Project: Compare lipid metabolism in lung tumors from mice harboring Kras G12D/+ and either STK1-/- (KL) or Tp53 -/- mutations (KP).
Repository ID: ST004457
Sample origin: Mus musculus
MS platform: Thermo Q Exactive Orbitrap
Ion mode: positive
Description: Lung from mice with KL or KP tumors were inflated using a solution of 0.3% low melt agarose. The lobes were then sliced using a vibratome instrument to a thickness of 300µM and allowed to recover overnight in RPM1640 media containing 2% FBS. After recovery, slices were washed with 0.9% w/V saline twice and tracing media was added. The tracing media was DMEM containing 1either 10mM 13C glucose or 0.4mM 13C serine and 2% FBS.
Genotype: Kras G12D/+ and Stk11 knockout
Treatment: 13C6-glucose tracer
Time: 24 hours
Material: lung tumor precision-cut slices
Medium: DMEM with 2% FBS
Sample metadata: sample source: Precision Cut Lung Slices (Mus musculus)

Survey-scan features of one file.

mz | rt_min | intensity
821.718 | 14.06 | 2.9e7
1630.392 | 14.07 | 3.4e7
837.680 | 14.08 | 3.4e7
829.745 | 14.08 | 1.4e7
838.684 | 14.10 | 1.8e7
622.613 | 14.15 | 9.5e7
604.602 | 14.15 | 8.2e7
925.795 | 14.17 | 3.0e7
922.786 | 14.17 | 2.2e7
537.524 | 14.19 | 4.5e7
555.534 | 14.19 | 4.3e7
637.662 | 14.19 | 2.5e7
655.672 | 14.20 | 3.2e7
666.618 | 14.20 | 1.7e7
630.618 | 14.22 | 3.1e8
670.610 | 14.22 | 2.8e7
1296.251 | 14.22 | 1.3e7
570.545 | 14.23 | 1.2e7
648.629 | 14.23 | 3.9e8
766.691 | 14.29 | 6.1e7
582.544 | 14.29 | 5.3e7
614.572 | 14.29 | 3.9e7
617.582 | 14.29 | 3.3e7
840.707 | 14.30 | 6.5e7
579.534 | 14.31 | 6.1e7
753.428 | 14.34 | 3.9e7
555.535 | 14.36 | 1.4e8
572.561 | 14.36 | 1.2e8
547.557 | 14.36 | 1.3e7
537.524 | 14.36 | 1.9e8
577.516 | 14.36 | 2.6e7
549.564 | 14.36 | 1.2e7
844.678 | 14.36 | 1.2e7
631.566 | 14.37 | 1.8e7
646.577 | 14.38 | 2.3e7
670.576 | 14.43 | 1.1e7
674.644 | 14.45 | 1.5e7
817.715 | 14.46 | 1.4e8
821.728 | 14.46 | 2.3e7
638.675 | 14.46 | 1.2e7
624.629 | 14.47 | 5.6e7
626.635 | 14.47 | 2.8e7
628.642 | 14.47 | 2.3e7
640.587 | 14.48 | 4.0e7
605.550 | 14.50 | 3.8e7
632.634 | 14.50 | 1.7e7
690.602 | 14.50 | 1.1e7
668.654 | 14.51 | 1.4e7
852.647 | 14.51 | 1.3e7
648.592 | 14.54 | 6.8e7
598.577 | 14.54 | 4.4e7
581.550 | 14.54 | 3.4e7
563.539 | 14.54 | 3.2e7
631.566 | 14.54 | 2.8e7
829.715 | 14.56 | 2.6e7
650.644 | 14.57 | 1.6e8
636.629 | 14.59 | 4.4e7
618.618 | 14.59 | 3.6e7
894.695 | 14.59 | 1.8e7
646.577 | 14.59 | 1.6e7
672.592 | 14.63 | 2.6e7
898.781 | 14.70 | 5.6e7
822.754 | 14.72 | 7.9e7
824.761 | 14.72 | 1.8e7
826.767 | 14.74 | 8.0e7
823.758 | 14.75 | 4.5e7
940.738 | 14.77 | 1.9e7
835.797 | 14.77 | 1.1e7
825.764 | 14.78 | 1.5e8
816.707 | 14.78 | 6.8e7
685.599 | 14.82 | 1.4e7
925.795 | 14.82 | 1.2e7
907.806 | 14.91 | 1.1e7
899.780 | 14.92 | 3.8e8
896.770 | 14.92 | 1.7e8
866.723 | 14.92 | 4.8e7
904.734 | 14.92 | 2.2e7
909.812 | 14.92 | 1.4e7
638.644 | 14.95 | 1.4e7
792.707 | 14.98 | 2.4e8
843.728 | 15.06 | 3.7e7
648.688 | 15.07 | 1.3e7
646.681 | 15.07 | 1.3e7
670.711 | 15.07 | 1.2e7
650.644 | 15.08 | 4.1e8
632.634 | 15.08 | 3.4e8
654.657 | 15.08 | 3.0e7
636.647 | 15.08 | 2.3e7
672.626 | 15.08 | 2.1e7
638.654 | 15.08 | 1.9e7
666.697 | 15.08 | 1.9e7
664.691 | 15.08 | 1.7e7
1300.282 | 15.08 | 1.6e7
662.684 | 15.08 | 1.3e7
1322.263 | 15.08 | 1.2e7
868.738 | 15.18 | 2.6e7
676.660 | 15.18 | 1.4e7
634.650 | 15.23 | 2.4e7
916.738 | 15.26 | 4.5e7
866.780 | 15.30 | 1.7e7
866.723 | 15.31 | 2.1e7
607.566 | 15.32 | 1.2e7
867.726 | 15.33 | 1.4e7
942.754 | 15.34 | 3.7e7
781.459 | 15.36 | 3.2e7
872.710 | 15.37 | 1.2e7
600.592 | 15.38 | 1.9e7
785.738 | 15.38 | 1.8e7
565.555 | 15.39 | 2.2e7
583.566 | 15.39 | 1.8e7
966.754 | 15.42 | 1.4e7
842.723 | 15.43 | 4.7e7
676.623 | 15.45 | 1.3e7
660.686 | 15.46 | 2.5e7
652.660 | 15.47 | 1.6e8
656.673 | 15.47 | 6.3e7
666.707 | 15.47 | 3.5e7
670.720 | 15.47 | 3.1e7
664.700 | 15.47 | 2.8e7
674.733 | 15.47 | 1.5e7
678.747 | 15.47 | 1.4e7
893.741 | 15.53 | 6.9e7
892.738 | 15.56 | 1.1e8
975.811 | 15.60 | 1.2e7
664.660 | 15.63 | 1.2e7
875.780 | 15.64 | 2.4e8
880.735 | 15.64 | 1.4e7
820.729 | 15.68 | 2.4e7
872.770 | 15.71 | 1.9e8
818.723 | 15.71 | 1.5e8
925.795 | 15.71 | 9.7e7
922.785 | 15.71 | 7.5e7
1016.770 | 15.71 | 1.9e7
892.795 | 15.82 | 1.4e7
894.753 | 15.92 | 4.9e7
854.759 | 15.92 | 1.9e7
942.754 | 15.93 | 5.7e7
851.780 | 16.00 | 3.4e8
848.770 | 16.00 | 1.9e8
861.813 | 16.00 | 1.7e7
856.735 | 16.00 | 1.5e7
859.806 | 16.00 | 1.3e7
865.826 | 16.00 | 1.2e7
870.744 | 16.01 | 2.6e7
868.738 | 16.04 | 1.3e8
744.592 | 16.12 | 1.1e7
678.675 | 16.24 | 2.1e7
660.665 | 16.24 | 1.6e7
992.769 | 16.25 | 9.0e7
918.754 | 16.26 | 1.3e8
920.760 | 16.28 | 2.7e7
636.665 | 16.28 | 2.0e7
942.754 | 16.34 | 7.2e7
844.738 | 16.35 | 2.7e8
849.693 | 16.35 | 1.3e7
901.795 | 16.39 | 1.5e8
951.810 | 16.39 | 2.3e7
584.561 | 16.39 | 2.2e7
806.723 | 16.40 | 1.6e7
948.801 | 16.41 | 1.9e7
898.785 | 16.41 | 1.0e8
770.713 | 16.42 | 1.6e7
768.707 | 16.46 | 1.1e8
972.801 | 16.52 | 2.2e7
970.776 | 16.60 | 3.3e7
968.769 | 16.62 | 1.3e8
809.490 | 16.62 | 1.5e7
880.718 | 16.63 | 2.5e7
880.774 | 16.77 | 1.4e7
896.760 | 16.81 | 2.9e7
874.785 | 16.88 | 1.4e8
877.795 | 16.88 | 1.4e8
918.754 | 16.88 | 1.1e8
871.757 | 16.93 | 1.3e8
832.739 | 17.03 | 1.2e7
794.723 | 17.03 | 2.8e8
869.742 | 17.10 | 2.1e8
873.693 | 17.10 | 1.9e7
995.789 | 17.10 | 1.3e7
818.723 | 17.10 | 1.2e7
868.739 | 17.14 | 3.5e8
870.752 | 17.15 | 2.4e8
944.770 | 17.18 | 2.1e8
947.779 | 17.22 | 1.2e7
895.757 | 17.23 | 1.0e8
949.725 | 17.23 | 1.5e7
896.760 | 17.26 | 3.5e7
894.754 | 17.27 | 1.6e8
924.801 | 17.29 | 2.5e7
927.811 | 17.29 | 2.4e7
925.804 | 17.31 | 1.6e7
994.785 | 17.36 | 1.6e7
948.801 | 17.44 | 2.5e7
920.770 | 17.58 | 2.0e8
925.725 | 17.58 | 1.4e7
900.801 | 17.62 | 2.0e7
930.790 | 17.62 | 1.5e7
820.739 | 17.64 | 8.8e7
844.739 | 17.68 | 1.3e8
968.770 | 17.68 | 9.9e7
